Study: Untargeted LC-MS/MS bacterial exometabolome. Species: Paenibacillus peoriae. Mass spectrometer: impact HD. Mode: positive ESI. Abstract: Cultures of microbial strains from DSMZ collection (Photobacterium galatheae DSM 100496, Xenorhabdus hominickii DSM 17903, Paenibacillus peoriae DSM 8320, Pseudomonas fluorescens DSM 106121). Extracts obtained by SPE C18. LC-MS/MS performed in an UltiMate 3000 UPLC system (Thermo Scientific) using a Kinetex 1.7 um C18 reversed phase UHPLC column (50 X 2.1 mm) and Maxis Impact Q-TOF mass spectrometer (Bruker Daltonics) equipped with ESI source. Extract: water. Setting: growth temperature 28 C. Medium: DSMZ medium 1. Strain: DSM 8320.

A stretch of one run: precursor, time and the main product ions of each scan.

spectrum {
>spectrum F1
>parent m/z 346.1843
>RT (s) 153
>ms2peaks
* 247.1090: 10
* 215.0779: 9
* 212.0674: 6
* 201.0969: 25
* 188.0830: 9
* 187.0796: 100
* 174.0822: 37
* 169.0660: 14
* 156.0696: 17
* 142.0509: 42
* 141.0679: 8
* 132.0645: 62
* 129.0682: 7
* 128.0691: 55
* 127.0486: 16
* 87.9920: 8
* 86.0493: 60
* 72.0301: 23
}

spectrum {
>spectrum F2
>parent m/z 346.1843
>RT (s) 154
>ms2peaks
* 247.1080: 5
* 201.0963: 10
* 187.0794: 33
* 175.0853: 5
* 174.0827: 61
* 169.0666: 5
* 156.0692: 24
* 142.0506: 12
* 140.0347: 5
* 133.0679: 8
* 132.0646: 100
* 129.0714: 7
* 128.0689: 77
* 127.0478: 4
* 110.0294: 4
* 87.0531: 4
* 86.0494: 82
* 72.0301: 9
}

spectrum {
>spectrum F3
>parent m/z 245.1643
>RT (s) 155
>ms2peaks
* 228.0667: 4
* 227.0620: 28
* 209.0477: 4
* 199.0621: 9
* 184.0502: 4
* 167.0211: 5
* 166.0371: 5
* 139.0203: 4
* 132.0640: 5
* 130.0107: 2
* 122.9876: 5
* 105.0277: 5
* 96.9947: 7
* 96.9659: 2
* 87.0529: 6
* 86.0495: 100
* 84.0338: 2
* 83.9968: 17
}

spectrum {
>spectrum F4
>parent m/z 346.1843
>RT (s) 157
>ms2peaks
* 201.0976: 22
* 187.0797: 100
* 183.0846: 7
* 174.0821: 25
* 169.0657: 13
* 156.0693: 15
* 142.0515: 17
* 141.0655: 23
* 140.0362: 8
* 132.0647: 65
* 129.0650: 15
* 128.0683: 28
* 127.0483: 11
* 120.0415: 10
* 110.0293: 11
* 86.0493: 52
* 84.0329: 8
* 72.0300: 35
}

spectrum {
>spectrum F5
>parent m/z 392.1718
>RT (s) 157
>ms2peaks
* 281.0564: 17
* 279.1177: 15
* 245.0916: 17
* 217.1103: 13
* 209.0667: 22
* 181.0682: 52
* 167.0524: 19
* 166.0548: 18
* 148.9878: 14
* 136.0392: 40
* 129.0647: 19
* 120.0414: 100
* 110.0302: 19
* 102.0108: 18
* 86.0493: 37
* 84.0328: 13
* 83.9969: 26
* 70.0140: 37
}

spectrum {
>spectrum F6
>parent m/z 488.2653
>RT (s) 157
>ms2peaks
* 245.0934: 26
* 243.1122: 21
* 229.0953: 47
* 215.1147: 31
* 201.0976: 67
* 197.1017: 18
* 183.0842: 25
* 155.0849: 36
* 155.0498: 19
* 147.0422: 32
* 132.0647: 31
* 130.0122: 23
* 129.0654: 28
* 120.0417: 19
* 110.0288: 19
* 102.0127: 21
* 86.0495: 100
* 70.0141: 17
}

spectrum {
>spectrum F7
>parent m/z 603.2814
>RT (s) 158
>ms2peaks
* 358.2041: 17
* 357.2022: 90
* 344.1159: 24
* 260.1411: 27
* 247.0541: 26
* 229.0958: 5
* 219.0560: 31
* 212.1231: 6
* 211.1192: 49
* 201.0957: 4
* 184.1241: 11
* 183.1206: 100
* 171.0459: 20
* 148.0451: 5
* 147.0420: 62
* 130.0127: 14
* 86.0493: 9
* 70.0140: 14
}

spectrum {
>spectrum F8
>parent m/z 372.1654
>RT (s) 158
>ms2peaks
* 243.1126: 21
* 213.0614: 20
* 197.1019: 34
* 197.0721: 14
* 196.0686: 16
* 195.0499: 37
* 167.0503: 63
* 136.0398: 18
* 132.0640: 58
* 129.0638: 24
* 129.0292: 17
* 120.0405: 19
* 110.0300: 26
* 102.0117: 56
* 86.0489: 65
* 84.0331: 25
* 83.9973: 100
* 70.0129: 13
}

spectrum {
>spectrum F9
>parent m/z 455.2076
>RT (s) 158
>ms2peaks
* 229.1308: 27
* 229.0953: 39
* 209.0663: 51
* 201.0963: 11
* 183.0840: 69
* 181.0682: 100
* 169.1034: 16
* 155.0845: 10
* 153.0686: 15
* 136.0408: 11
* 129.0639: 27
* 120.0422: 18
* 118.0460: 10
* 110.0302: 16
* 102.0117: 40
* 86.0491: 22
* 83.9958: 21
* 70.0136: 32
}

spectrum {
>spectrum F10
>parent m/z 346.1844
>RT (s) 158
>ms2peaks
* 201.0961: 9
* 188.0840: 9
* 187.0794: 100
* 183.0829: 10
* 174.0831: 41
* 170.0524: 11
* 156.0692: 15
* 141.0665: 28
* 140.0360: 13
* 132.0646: 74
* 129.0647: 19
* 128.0689: 47
* 120.0419: 14
* 110.0293: 23
* 86.0492: 93
* 84.0335: 15
* 83.9966: 9
* 72.0305: 33
}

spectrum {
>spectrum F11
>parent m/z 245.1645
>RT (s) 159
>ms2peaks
* 227.0611: 36
* 200.9907: 5
* 199.0653: 8
* 185.9647: 5
* 184.0506: 8
* 175.9925: 6
* 167.0197: 6
* 157.9794: 5
* 139.0209: 9
* 122.9864: 9
* 120.0403: 13
* 110.0278: 6
* 96.9935: 7
* 87.0528: 6
* 86.0492: 100
* 84.0340: 12
* 83.9967: 16
* 70.0132: 9
}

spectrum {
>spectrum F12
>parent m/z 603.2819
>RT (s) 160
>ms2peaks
* 358.2043: 15
* 357.2017: 78
* 344.1156: 20
* 326.1576: 14
* 261.1040: 13
* 260.1414: 33
* 247.0546: 21
* 227.0798: 12
* 219.0559: 29
* 211.1192: 42
* 197.1023: 12
* 184.1220: 12
* 183.1207: 100
* 171.0461: 21
* 147.0423: 61
* 130.0129: 13
* 86.0496: 17
* 70.0137: 21
}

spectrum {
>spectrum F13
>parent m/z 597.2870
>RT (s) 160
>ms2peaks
* 369.1294: 16
* 258.0879: 8
* 244.1086: 17
* 241.0598: 15
* 230.1348: 13
* 229.1317: 100
* 213.0615: 10
* 209.0672: 13
* 201.0602: 9
* 183.1201: 15
* 181.0683: 10
* 173.0626: 9
* 136.0395: 7
* 120.0415: 24
* 110.0288: 7
* 101.0280: 14
* 86.0488: 11
* 70.0140: 12
}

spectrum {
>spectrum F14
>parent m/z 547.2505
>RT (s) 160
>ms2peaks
* 340.1200: 82
* 286.1225: 61
* 285.0698: 36
* 244.0711: 46
* 229.0942: 76
* 228.1109: 42
* 217.1116: 39
* 209.0663: 41
* 201.0963: 56
* 199.0816: 50
* 181.0676: 42
* 171.0829: 40
* 170.0287: 55
* 159.0590: 100
* 147.0414: 43
* 143.0828: 51
* 130.0278: 39
* 86.0497: 88
}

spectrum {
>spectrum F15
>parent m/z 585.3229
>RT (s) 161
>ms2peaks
* 585.3250: 100
* 472.2366: 60
* 355.1500: 61
* 245.0914: 41
* 244.1078: 91
* 243.1136: 31
* 229.0958: 56
* 226.0956: 72
* 215.1142: 38
* 211.1200: 38
* 201.0959: 35
* 197.1010: 33
* 187.0796: 49
* 183.1203: 51
* 129.0637: 60
* 120.0425: 41
* 86.0492: 52
* 70.0142: 35
}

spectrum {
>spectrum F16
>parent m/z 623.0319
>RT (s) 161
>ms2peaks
* 623.0323: 100
* 558.0148: 30
* 541.0042: 9
* 540.0028: 77
* 477.9838: 30
* 475.9888: 16
* 455.9821: 15
* 415.9639: 10
* 413.9677: 10
* 393.9605: 14
* 371.1824: 8
* 354.1544: 8
* 331.9401: 8
* 258.0894: 17
* 240.0771: 7
* 230.0907: 11
* 212.0787: 6
* 86.0494: 9
}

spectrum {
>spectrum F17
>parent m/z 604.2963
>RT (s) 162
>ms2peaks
* 604.2974: 55
* 490.2326: 24
* 489.2303: 76
* 461.2327: 17
* 441.2275: 27
* 360.1808: 43
* 326.1574: 89
* 262.1072: 18
* 261.1038: 100
* 243.0759: 20
* 233.1053: 62
* 229.0950: 26
* 227.0796: 73
* 201.0968: 16
* 197.1016: 64
* 169.1029: 55
* 136.0392: 51
* 70.0136: 14
}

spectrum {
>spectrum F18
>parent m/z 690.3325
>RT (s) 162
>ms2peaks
* 690.3329: 27
* 560.2200: 17
* 445.1873: 31
* 344.1309: 24
* 316.1352: 59
* 294.1277: 21
* 288.1389: 17
* 246.1235: 24
* 244.1076: 17
* 244.0717: 20
* 229.0954: 35
* 217.0580: 100
* 209.0667: 17
* 201.0966: 29
* 189.0592: 20
* 187.0785: 22
* 171.0454: 20
* 86.0488: 18
}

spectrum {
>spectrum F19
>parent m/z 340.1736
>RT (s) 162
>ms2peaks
* 244.1452: 5
* 229.1314: 10
* 209.0666: 31
* 182.0714: 11
* 181.0675: 100
* 163.0469: 4
* 156.0452: 4
* 147.0776: 4
* 132.0656: 6
* 129.0640: 7
* 120.0407: 8
* 110.0299: 32
* 102.0126: 4
* 86.0496: 17
* 84.0334: 7
* 83.9969: 29
* 71.0177: 4
* 70.0138: 51
}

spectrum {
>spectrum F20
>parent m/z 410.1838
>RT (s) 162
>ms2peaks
* 252.0850: 8
* 251.0823: 71
* 233.0703: 8
* 206.0568: 10
* 195.0584: 9
* 191.0539: 8
* 188.0428: 13
* 146.0257: 18
* 137.0431: 12
* 136.0393: 100
* 135.0311: 7
* 129.0642: 9
* 120.0412: 63
* 119.0081: 8
* 110.0309: 7
* 86.0489: 20
* 84.0331: 6
* 83.9967: 6
}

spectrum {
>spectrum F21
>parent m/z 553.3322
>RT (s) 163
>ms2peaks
* 553.3317: 12
* 283.1279: 14
* 246.0973: 8
* 245.0925: 98
* 244.1082: 100
* 235.0858: 11
* 231.0885: 6
* 227.0794: 9
* 211.1185: 28
* 197.1019: 6
* 183.1214: 16
* 169.1023: 7
* 155.0484: 6
* 147.0419: 24
* 136.0392: 33
* 120.0409: 27
* 86.0490: 9
* 70.0137: 12
}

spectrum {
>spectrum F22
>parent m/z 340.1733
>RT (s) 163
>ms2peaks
* 244.1448: 10
* 229.1321: 26
* 210.0679: 5
* 209.0674: 25
* 183.1210: 5
* 182.0705: 14
* 181.0681: 100
* 147.0781: 8
* 130.0478: 6
* 130.0287: 5
* 129.0657: 20
* 120.0407: 13
* 110.0291: 55
* 104.9900: 7
* 86.0491: 20
* 84.0325: 12
* 83.9969: 32
* 70.0138: 53
}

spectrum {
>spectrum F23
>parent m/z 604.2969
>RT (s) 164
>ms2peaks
* 604.2964: 66
* 489.2309: 75
* 441.2300: 32
* 360.1814: 43
* 326.1566: 91
* 261.1047: 100
* 245.0932: 29
* 245.0556: 30
* 233.1062: 63
* 229.0964: 40
* 227.0796: 74
* 201.0968: 44
* 197.1014: 81
* 183.1197: 36
* 169.1030: 45
* 136.0394: 64
* 86.0489: 54
* 70.0143: 35
}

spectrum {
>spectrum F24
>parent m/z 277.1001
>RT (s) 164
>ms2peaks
* 231.0898: 2
* 222.0086: 2
* 186.0611: 3
* 175.9926: 3
* 166.0561: 12
* 152.9763: 2
* 150.9344: 3
* 149.0259: 3
* 134.9592: 4
* 131.0129: 3
* 121.0452: 8
* 120.0413: 100
* 116.9462: 5
* 110.0293: 4
* 103.0106: 6
* 98.9312: 8
* 86.0498: 3
* 83.9970: 17
}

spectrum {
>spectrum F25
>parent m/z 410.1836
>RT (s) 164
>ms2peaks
* 252.0865: 7
* 251.0821: 53
* 234.0535: 4
* 233.0704: 3
* 206.0563: 4
* 205.0711: 4
* 191.0538: 3
* 188.0435: 3
* 146.0249: 9
* 137.0422: 10
* 136.0393: 100
* 135.0316: 4
* 129.0646: 3
* 120.0419: 11
* 119.0088: 5
* 110.0303: 4
* 86.0498: 7
* 84.0334: 3
}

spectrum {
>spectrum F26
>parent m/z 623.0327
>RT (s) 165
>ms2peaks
* 623.0326: 100
* 558.0140: 28
* 541.0046: 8
* 540.0027: 79
* 477.9836: 34
* 475.9870: 15
* 457.9796: 5
* 455.9811: 14
* 415.9627: 12
* 413.9687: 9
* 393.9596: 13
* 353.9433: 4
* 351.9475: 5
* 331.9400: 6
* 289.9257: 4
* 197.1015: 5
* 183.1196: 5
* 120.0416: 5
}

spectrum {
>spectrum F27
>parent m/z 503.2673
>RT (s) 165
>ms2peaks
* 372.1667: 11
* 261.1253: 10
* 259.0734: 12
* 244.1164: 14
* 243.1128: 100
* 241.0603: 9
* 231.0746: 17
* 216.1183: 8
* 215.1145: 63
* 213.0625: 6
* 198.1042: 4
* 197.1014: 31
* 195.0489: 5
* 167.0498: 4
* 132.0648: 32
* 102.0118: 18
* 86.0494: 41
* 83.9971: 6
}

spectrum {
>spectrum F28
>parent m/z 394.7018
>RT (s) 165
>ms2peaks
* 372.2311: 19
* 371.2288: 100
* 286.1336: 96
* 281.0961: 19
* 269.1068: 44
* 258.1359: 31
* 243.1123: 60
* 241.1075: 56
* 227.0806: 23
* 199.0823: 22
* 197.1017: 47
* 157.0743: 20
* 132.0650: 73
* 129.0660: 20
* 120.0407: 25
* 102.0112: 69
* 86.0492: 94
* 83.9966: 49
}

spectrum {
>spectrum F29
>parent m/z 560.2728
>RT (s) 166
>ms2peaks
* 560.2721: 12
* 392.1707: 9
* 316.1499: 8
* 246.0943: 10
* 245.0920: 100
* 235.0854: 6
* 229.0956: 7
* 217.1070: 8
* 215.1161: 7
* 201.0974: 9
* 193.0700: 5
* 169.0663: 36
* 157.1011: 5
* 141.0666: 26
* 136.0383: 6
* 120.0415: 23
* 86.0495: 15
* 70.0137: 7
}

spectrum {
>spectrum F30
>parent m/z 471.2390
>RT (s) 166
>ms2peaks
* 358.1869: 34
* 261.1251: 37
* 247.1089: 39
* 245.0919: 25
* 229.1318: 50
* 211.1192: 41
* 201.0980: 37
* 197.1020: 100
* 187.0792: 37
* 183.1216: 55
* 169.1032: 51
* 159.0592: 93
* 153.0688: 40
* 148.0259: 55
* 129.0643: 33
* 120.0411: 43
* 86.0494: 80
* 70.0142: 28
}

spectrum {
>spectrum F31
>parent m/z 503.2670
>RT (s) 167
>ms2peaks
* 372.1649: 12
* 261.1251: 9
* 259.0728: 10
* 244.1166: 14
* 243.1128: 100
* 241.0589: 10
* 231.0755: 16
* 225.1007: 4
* 216.1174: 7
* 215.1146: 62
* 213.0634: 7
* 197.1016: 31
* 195.0496: 6
* 167.0511: 4
* 132.0652: 32
* 102.0116: 20
* 86.0494: 45
* 83.9972: 7
}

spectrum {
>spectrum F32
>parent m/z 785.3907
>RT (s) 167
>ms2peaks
* 785.3917: 100
* 711.3614: 17
* 710.3575: 31
* 682.3613: 12
* 598.2764: 8
* 597.2698: 24
* 521.2696: 16
* 466.2213: 12
* 418.2095: 17
* 417.2086: 65
* 369.1680: 18
* 351.1559: 10
* 342.1688: 16
* 286.1231: 8
* 240.1120: 10
* 229.0785: 47
* 201.0791: 25
* 129.0648: 11
}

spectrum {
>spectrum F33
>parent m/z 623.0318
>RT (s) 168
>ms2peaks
* 623.0322: 100
* 559.0182: 5
* 558.0147: 26
* 541.0052: 9
* 540.0038: 85
* 477.9842: 32
* 475.9879: 17
* 457.9793: 5
* 455.9807: 15
* 415.9641: 9
* 413.9688: 10
* 395.9569: 4
* 393.9606: 14
* 353.9438: 4
* 331.9403: 8
* 291.9225: 4
* 289.9259: 5
* 244.1079: 6
}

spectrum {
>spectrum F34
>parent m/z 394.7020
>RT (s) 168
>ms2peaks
* 371.2306: 50
* 286.1343: 57
* 269.1075: 46
* 258.1352: 27
* 243.1124: 55
* 241.1054: 66
* 217.1125: 26
* 197.1034: 53
* 188.0432: 31
* 136.0383: 30
* 132.0647: 60
* 129.0638: 40
* 120.0412: 100
* 110.0298: 24
* 102.0116: 38
* 86.0488: 80
* 83.9965: 37
* 70.0143: 24
}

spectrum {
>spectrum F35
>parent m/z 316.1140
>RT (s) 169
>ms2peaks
* 225.0814: 9
* 189.0447: 12
* 188.0425: 100
* 170.0274: 16
* 159.0592: 37
* 149.0254: 57
* 146.0257: 50
* 132.0429: 16
* 130.0275: 38
* 125.0322: 9
* 118.0245: 9
* 112.0711: 19
* 110.0301: 13
* 104.9914: 19
* 98.0517: 12
* 86.0499: 16
* 84.0335: 12
* 83.9967: 14
}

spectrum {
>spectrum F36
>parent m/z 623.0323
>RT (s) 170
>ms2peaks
* 623.0326: 100
* 558.0140: 26
* 541.0078: 9
* 540.0033: 74
* 477.9826: 25
* 475.9879: 17
* 457.9767: 6
* 455.9816: 12
* 415.9641: 7
* 413.9698: 9
* 393.9601: 15
* 351.9476: 6
* 331.9389: 6
* 289.9261: 5
* 86.0488: 4
}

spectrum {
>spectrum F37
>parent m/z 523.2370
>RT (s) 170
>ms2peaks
* 381.2060: 11
* 314.1922: 17
* 310.1236: 17
* 295.1123: 29
* 292.1117: 14
* 263.0851: 14
* 235.0855: 41
* 229.0934: 14
* 201.0979: 24
* 197.1016: 30
* 169.1028: 73
* 148.0264: 20
* 147.0417: 11
* 136.0403: 21
* 129.0647: 14
* 120.0414: 100
* 86.0494: 31
* 70.0132: 17
}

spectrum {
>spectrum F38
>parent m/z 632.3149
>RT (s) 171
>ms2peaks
* 390.1785: 11
* 372.1664: 37
* 354.1548: 25
* 314.1560: 11
* 261.1252: 10
* 259.0732: 33
* 244.1151: 12
* 243.1126: 89
* 241.0603: 26
* 231.0747: 19
* 225.0997: 22
* 216.1173: 12
* 215.1143: 100
* 213.0622: 11
* 197.1015: 47
* 132.0649: 25
* 102.0118: 31
* 86.0493: 18
}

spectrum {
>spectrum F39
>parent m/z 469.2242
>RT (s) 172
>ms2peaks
* 338.1236: 12
* 243.1125: 44
* 229.1312: 15
* 210.0714: 8
* 209.0668: 43
* 197.1010: 73
* 182.0711: 15
* 181.0679: 100
* 169.1030: 7
* 156.0433: 7
* 132.0655: 18
* 129.0647: 10
* 129.0293: 10
* 120.0419: 11
* 102.0114: 27
* 86.0491: 28
* 83.9970: 21
* 70.0141: 19
}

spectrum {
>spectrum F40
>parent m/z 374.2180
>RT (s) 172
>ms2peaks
* 244.1440: 7
* 243.1123: 35
* 225.0998: 7
* 216.1162: 8
* 215.1145: 58
* 198.1059: 7
* 197.1018: 66
* 170.0860: 10
* 150.0239: 13
* 132.0643: 34
* 129.0268: 9
* 120.0420: 16
* 110.0307: 9
* 104.0104: 10
* 102.0118: 22
* 87.0523: 8
* 86.0494: 100
* 83.9963: 19
}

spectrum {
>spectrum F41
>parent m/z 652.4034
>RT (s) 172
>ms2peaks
* 440.2427: 12
* 337.0950: 12
* 314.1574: 9
* 310.1986: 17
* 245.1103: 13
* 244.1073: 100
* 227.0799: 7
* 215.1146: 6
* 213.1346: 19
* 197.1017: 15
* 169.1023: 19
* 155.0472: 6
* 147.0412: 13
* 136.0392: 7
* 129.0644: 9
* 120.0413: 12
* 102.0135: 6
* 86.0494: 14
}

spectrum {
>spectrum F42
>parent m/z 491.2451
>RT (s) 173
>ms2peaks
* 378.1158: 10
* 264.1243: 15
* 263.1202: 100
* 245.0553: 7
* 230.1351: 8
* 229.1315: 45
* 229.0956: 7
* 217.0580: 9
* 209.0672: 7
* 201.0970: 24
* 181.0694: 7
* 166.0559: 10
* 136.0388: 23
* 120.0414: 13
* 102.0122: 9
* 86.0493: 15
* 72.0295: 8
* 70.0140: 29
}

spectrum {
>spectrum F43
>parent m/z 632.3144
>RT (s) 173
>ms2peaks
* 501.2149: 10
* 372.1666: 33
* 354.1545: 30
* 314.1570: 19
* 259.0723: 35
* 244.1152: 19
* 243.1121: 85
* 241.0600: 23
* 231.0760: 14
* 225.0996: 25
* 216.1180: 15
* 215.1143: 100
* 213.0616: 11
* 197.1015: 42
* 132.0647: 23
* 102.0117: 37
* 86.0493: 26
* 83.9969: 12
}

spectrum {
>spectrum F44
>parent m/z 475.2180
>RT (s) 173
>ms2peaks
* 316.1328: 6
* 298.1237: 6
* 263.1205: 5
* 231.0394: 9
* 230.1355: 9
* 229.1317: 100
* 219.0559: 20
* 201.0959: 13
* 185.0267: 6
* 171.0454: 32
* 153.0318: 5
* 136.0396: 7
* 132.0640: 7
* 129.0646: 6
* 120.0412: 13
* 104.0110: 5
* 86.0494: 21
* 70.0140: 16
}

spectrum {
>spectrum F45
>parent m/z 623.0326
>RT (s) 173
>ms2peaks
* 623.0327: 100
* 558.0151: 28
* 541.0057: 9
* 540.0034: 71
* 477.9836: 29
* 475.9891: 15
* 457.9749: 4
* 455.9811: 11
* 415.9628: 10
* 413.9693: 9
* 393.9602: 14
* 351.9481: 6
* 331.9413: 7
* 289.9261: 4
}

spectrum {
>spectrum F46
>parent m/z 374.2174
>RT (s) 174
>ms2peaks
* 244.1158: 8
* 243.1123: 50
* 216.1152: 7
* 215.1146: 54
* 198.1031: 8
* 197.1020: 52
* 159.0576: 9
* 150.0250: 15
* 132.9935: 7
* 132.0644: 26
* 120.0419: 16
* 112.0691: 8
* 110.0296: 10
* 102.0119: 24
* 86.0492: 100
* 84.0329: 8
* 83.9968: 25
* 70.0143: 7
}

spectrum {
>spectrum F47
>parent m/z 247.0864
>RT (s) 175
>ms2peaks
* 201.0759: 5
* 189.0455: 5
* 188.0428: 50
* 170.0295: 30
* 160.0619: 9
* 160.0447: 7
* 159.0592: 100
* 158.0509: 5
* 147.0287: 6
* 146.0253: 68
* 144.0457: 22
* 143.0367: 10
* 142.0297: 19
* 133.0468: 4
* 132.0436: 45
* 130.0274: 34
* 118.0252: 24
* 115.0133: 7
}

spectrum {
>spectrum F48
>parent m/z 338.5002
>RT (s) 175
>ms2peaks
* 266.1428: 13
* 245.1049: 10
* 244.1444: 67
* 240.1073: 9
* 226.1048: 12
* 217.1108: 19
* 184.0796: 9
* 183.0857: 26
* 155.0608: 12
* 147.0783: 32
* 132.0650: 10
* 130.0483: 16
* 129.0639: 20
* 120.0409: 19
* 110.0298: 100
* 86.0494: 14
* 84.0330: 17
* 70.0137: 20
}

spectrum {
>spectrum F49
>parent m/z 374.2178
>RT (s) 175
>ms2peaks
* 243.1143: 30
* 215.1131: 29
* 211.1538: 8
* 197.1024: 42
* 188.0415: 9
* 150.0244: 12
* 132.9935: 14
* 132.0652: 21
* 130.0256: 10
* 129.0669: 10
* 129.0280: 10
* 120.0412: 23
* 112.0714: 20
* 110.0296: 25
* 102.0117: 13
* 98.0519: 13
* 86.0493: 100
* 83.9964: 16
}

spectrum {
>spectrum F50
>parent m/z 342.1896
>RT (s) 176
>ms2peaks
* 259.0544: 7
* 248.0379: 10
* 229.1315: 6
* 215.1163: 10
* 197.1028: 13
* 184.0858: 14
* 183.0843: 100
* 163.0444: 7
* 147.0799: 6
* 138.0551: 16
* 132.0644: 29
* 120.0417: 10
* 110.0297: 32
* 104.9909: 8
* 86.0494: 67
* 83.9965: 29
* 72.0302: 24
* 70.0139: 14
}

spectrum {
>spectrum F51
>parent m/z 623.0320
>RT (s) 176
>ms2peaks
* 623.0318: 100
* 558.0150: 26
* 541.0053: 8
* 540.0035: 75
* 477.9833: 29
* 475.9879: 17
* 457.9786: 4
* 455.9809: 13
* 415.9616: 9
* 413.9699: 9
* 393.9608: 13
* 351.9471: 6
* 331.9402: 7
* 289.9249: 5
}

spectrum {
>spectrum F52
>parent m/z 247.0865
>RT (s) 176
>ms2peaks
* 201.0752: 4
* 189.0444: 6
* 188.0421: 49
* 170.0289: 28
* 160.0619: 9
* 160.0440: 8
* 159.0592: 100
* 147.0284: 4
* 146.0250: 68
* 144.0452: 21
* 143.0372: 9
* 142.0300: 15
* 133.0469: 4
* 132.0434: 41
* 130.0275: 32
* 118.0249: 25
* 117.0177: 4
* 115.0131: 5
}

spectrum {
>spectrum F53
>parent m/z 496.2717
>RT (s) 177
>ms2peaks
* 352.1949: 17
* 351.1898: 87
* 267.0977: 15
* 266.0941: 100
* 247.0858: 18
* 238.0971: 17
* 229.0759: 10
* 211.1178: 11
* 201.0755: 33
* 188.0420: 27
* 184.1222: 14
* 183.1202: 96
* 183.0473: 18
* 169.0294: 9
* 159.0585: 24
* 120.0409: 17
* 86.0483: 9
* 70.0133: 35
}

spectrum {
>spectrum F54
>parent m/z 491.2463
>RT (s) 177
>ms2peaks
* 344.1689: 100
* 247.1036: 22
* 245.1072: 29
* 229.1309: 54
* 229.0953: 62
* 227.0796: 86
* 217.1083: 39
* 205.0702: 20
* 201.0962: 69
* 201.0782: 36
* 199.0807: 72
* 188.0424: 41
* 183.0843: 29
* 159.0587: 29
* 136.0387: 26
* 120.0413: 63
* 86.0487: 20
* 70.0138: 39
}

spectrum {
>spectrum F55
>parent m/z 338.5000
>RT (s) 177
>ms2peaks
* 313.1697: 8
* 266.1428: 19
* 245.1495: 10
* 244.1440: 74
* 240.1064: 9
* 226.1319: 12
* 226.1053: 12
* 217.1104: 22
* 183.0829: 12
* 147.0781: 37
* 130.0485: 16
* 129.0646: 30
* 120.0410: 16
* 110.0297: 100
* 86.0495: 9
* 84.0336: 18
* 83.9967: 12
* 70.0136: 24
}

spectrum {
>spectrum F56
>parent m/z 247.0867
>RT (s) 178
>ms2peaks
* 201.0751: 5
* 188.0424: 54
* 171.0333: 5
* 170.0285: 28
* 160.0604: 12
* 160.0447: 9
* 159.0592: 100
* 158.0515: 6
* 147.0291: 8
* 146.0252: 69
* 144.0459: 24
* 143.0372: 12
* 142.0300: 21
* 132.0435: 48
* 130.0272: 31
* 118.0254: 30
* 117.0173: 5
* 115.0130: 12
}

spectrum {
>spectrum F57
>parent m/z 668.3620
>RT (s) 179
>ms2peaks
* 441.2462: 11
* 440.2438: 49
* 423.2158: 5
* 343.1864: 8
* 326.1574: 6
* 309.1320: 6
* 249.1379: 4
* 244.1084: 4
* 230.1350: 13
* 229.1317: 100
* 213.0804: 6
* 212.0781: 56
* 201.0970: 10
* 195.0492: 6
* 184.0790: 12
* 167.0503: 7
* 136.0399: 4
* 70.0141: 5
}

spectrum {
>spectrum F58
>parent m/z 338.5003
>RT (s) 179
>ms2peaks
* 313.1721: 10
* 266.1413: 15
* 248.1296: 10
* 245.1069: 8
* 244.1441: 84
* 240.1110: 8
* 226.1295: 10
* 226.1060: 9
* 217.1079: 22
* 184.0805: 11
* 155.0595: 12
* 147.0786: 41
* 130.0489: 16
* 129.0643: 32
* 120.0419: 17
* 110.0296: 100
* 84.0339: 25
* 70.0136: 26
}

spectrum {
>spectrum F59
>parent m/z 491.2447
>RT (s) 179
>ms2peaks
* 344.1693: 65
* 263.1182: 27
* 245.1050: 33
* 243.1118: 35
* 229.1300: 30
* 229.0941: 66
* 227.0790: 68
* 217.1095: 34
* 201.0972: 100
* 199.0807: 66
* 197.1016: 29
* 183.0846: 39
* 136.0393: 31
* 129.0632: 24
* 120.0416: 94
* 110.0301: 24
* 86.0496: 70
* 70.0144: 41
}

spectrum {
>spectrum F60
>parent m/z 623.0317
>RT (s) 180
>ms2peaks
* 623.0320: 100
* 558.0138: 27
* 541.0059: 9
* 540.0027: 71
* 478.9823: 4
* 477.9842: 25
* 475.9878: 16
* 457.9760: 5
* 455.9795: 11
* 415.9636: 11
* 413.9676: 10
* 393.9600: 15
* 351.9492: 5
* 331.9395: 6
* 289.9251: 4
}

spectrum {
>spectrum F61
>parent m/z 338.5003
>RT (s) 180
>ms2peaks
* 313.1723: 12
* 266.1416: 18
* 249.0787: 14
* 245.1475: 11
* 244.1446: 86
* 240.1072: 11
* 226.1313: 10
* 217.1098: 19
* 184.0810: 11
* 155.0595: 12
* 147.0778: 39
* 130.0484: 18
* 129.0644: 25
* 120.0411: 20
* 111.0336: 10
* 110.0296: 100
* 84.0332: 18
* 70.0141: 26
}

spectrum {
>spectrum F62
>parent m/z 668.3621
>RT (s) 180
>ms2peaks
* 441.2463: 14
* 440.2431: 40
* 427.2488: 4
* 423.2157: 9
* 343.1833: 10
* 326.1587: 7
* 309.1287: 5
* 244.1088: 5
* 230.1345: 12
* 229.1315: 100
* 213.0802: 6
* 212.0780: 57
* 201.0972: 12
* 195.0494: 6
* 184.0791: 12
* 167.0520: 8
* 86.0491: 4
* 70.0144: 5
}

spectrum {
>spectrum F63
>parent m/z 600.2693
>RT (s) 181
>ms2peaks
* 451.2140: 15
* 424.2214: 14
* 423.2160: 46
* 341.1705: 23
* 339.1245: 17
* 338.1218: 100
* 310.1252: 17
* 263.1222: 23
* 244.1091: 15
* 243.1132: 12
* 215.1144: 50
* 209.0666: 76
* 197.1015: 71
* 181.0679: 46
* 150.0247: 25
* 102.0116: 54
* 86.0494: 34
* 83.9961: 10
}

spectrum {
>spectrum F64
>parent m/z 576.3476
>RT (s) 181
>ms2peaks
* 576.3479: 25
* 360.1812: 47
* 328.2069: 12
* 326.1925: 35
* 263.1188: 47
* 252.1322: 12
* 251.1289: 76
* 229.1309: 27
* 223.1323: 100
* 215.1141: 15
* 211.1194: 81
* 201.0953: 12
* 183.1203: 79
* 178.1053: 17
* 120.0414: 21
* 110.0297: 36
* 86.0490: 30
* 70.0146: 15
}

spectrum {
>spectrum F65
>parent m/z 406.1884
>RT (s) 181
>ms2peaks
* 247.0868: 55
* 231.0974: 18
* 225.1059: 9
* 215.1157: 12
* 202.0614: 9
* 166.0527: 9
* 162.0629: 11
* 137.0416: 9
* 136.0393: 100
* 132.0646: 33
* 130.0326: 8
* 130.0126: 9
* 129.0641: 17
* 120.0404: 56
* 110.0298: 36
* 86.0487: 49
* 84.0335: 10
* 83.9974: 21
}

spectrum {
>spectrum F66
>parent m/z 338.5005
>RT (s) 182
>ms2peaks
* 313.1717: 10
* 266.1418: 19
* 249.0802: 10
* 248.1289: 12
* 245.1462: 11
* 244.1444: 79
* 240.1082: 10
* 226.1297: 9
* 217.1082: 18
* 184.0795: 12
* 155.0593: 12
* 147.0785: 38
* 130.0482: 15
* 129.0647: 28
* 120.0421: 16
* 110.0297: 100
* 84.0330: 18
* 70.0142: 26
}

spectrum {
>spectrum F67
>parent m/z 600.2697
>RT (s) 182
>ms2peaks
* 451.2137: 19
* 424.2207: 14
* 423.2173: 59
* 341.1679: 21
* 339.1233: 28
* 338.1217: 100
* 310.1249: 29
* 263.1213: 21
* 244.1092: 21
* 243.1135: 22
* 215.1142: 48
* 209.0674: 81
* 198.1041: 14
* 197.1019: 87
* 181.0685: 54
* 150.0238: 30
* 102.0114: 67
* 86.0495: 51
}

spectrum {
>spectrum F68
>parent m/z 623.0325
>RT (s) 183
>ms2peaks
* 623.0321: 100
* 558.0132: 25
* 541.0067: 8
* 540.0037: 77
* 477.9841: 27
* 475.9886: 14
* 457.9784: 5
* 455.9800: 13
* 415.9640: 10
* 413.9676: 8
* 393.9601: 14
* 351.9490: 6
* 331.9392: 6
* 289.9263: 4
}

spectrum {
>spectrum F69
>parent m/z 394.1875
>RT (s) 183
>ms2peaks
* 279.1528: 3
* 235.0849: 31
* 218.0558: 5
* 201.0968: 24
* 189.0728: 4
* 183.0827: 5
* 175.0554: 4
* 166.0545: 4
* 162.0595: 4
* 156.0690: 4
* 149.0260: 3
* 148.9874: 5
* 130.0274: 7
* 129.0653: 3
* 121.0455: 7
* 120.0409: 100
* 110.0296: 6
* 86.0485: 12
}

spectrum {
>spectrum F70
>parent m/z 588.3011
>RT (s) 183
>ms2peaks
* 588.2958: 10
* 361.1865: 11
* 360.1813: 52
* 345.1721: 21
* 344.1689: 100
* 263.1202: 37
* 247.1058: 15
* 245.1081: 14
* 229.1314: 22
* 229.0945: 37
* 227.0800: 39
* 217.1078: 26
* 199.0799: 27
* 159.0574: 9
* 120.0417: 21
* 102.0107: 11
* 86.0489: 10
* 70.0139: 13
}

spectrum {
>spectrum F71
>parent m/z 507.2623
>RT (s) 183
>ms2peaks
* 263.1199: 3
* 259.0850: 3
* 249.1378: 13
* 247.1106: 6
* 245.1482: 3
* 244.1445: 13
* 231.0910: 7
* 230.1343: 15
* 229.1317: 100
* 186.0661: 4
* 183.1201: 6
* 166.0530: 3
* 136.0388: 18
* 129.0662: 6
* 120.0414: 15
* 110.0294: 13
* 86.0498: 24
* 70.0145: 7
}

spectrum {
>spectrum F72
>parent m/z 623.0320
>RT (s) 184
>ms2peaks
* 623.0324: 100
* 558.0137: 30
* 541.0048: 10
* 540.0032: 84
* 478.9820: 4
* 477.9834: 33
* 475.9867: 20
* 457.9766: 5
* 455.9819: 14
* 415.9639: 12
* 413.9684: 10
* 393.9601: 17
* 353.9451: 4
* 351.9484: 8
* 331.9393: 7
* 291.9232: 6
* 289.9257: 7
}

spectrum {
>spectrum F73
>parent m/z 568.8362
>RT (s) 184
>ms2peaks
* 468.2428: 17
* 339.1917: 11
* 327.1965: 8
* 326.1938: 44
* 243.1120: 10
* 231.0927: 15
* 230.0901: 100
* 229.1319: 28
* 226.0941: 15
* 215.1165: 10
* 213.0639: 17
* 211.1205: 7
* 197.1029: 9
* 136.0386: 9
* 129.0636: 14
* 120.0424: 12
* 86.0492: 12
* 70.0141: 10
}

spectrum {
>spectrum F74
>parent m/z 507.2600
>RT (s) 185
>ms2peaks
* 507.2547: 8
* 250.1389: 6
* 249.1377: 14
* 244.1435: 17
* 243.1106: 7
* 231.0926: 10
* 230.1342: 12
* 229.1311: 100
* 217.1072: 5
* 186.0660: 6
* 183.1196: 6
* 147.0777: 6
* 136.0384: 18
* 129.0649: 7
* 120.0409: 25
* 110.0306: 13
* 86.0492: 11
* 70.0136: 15
}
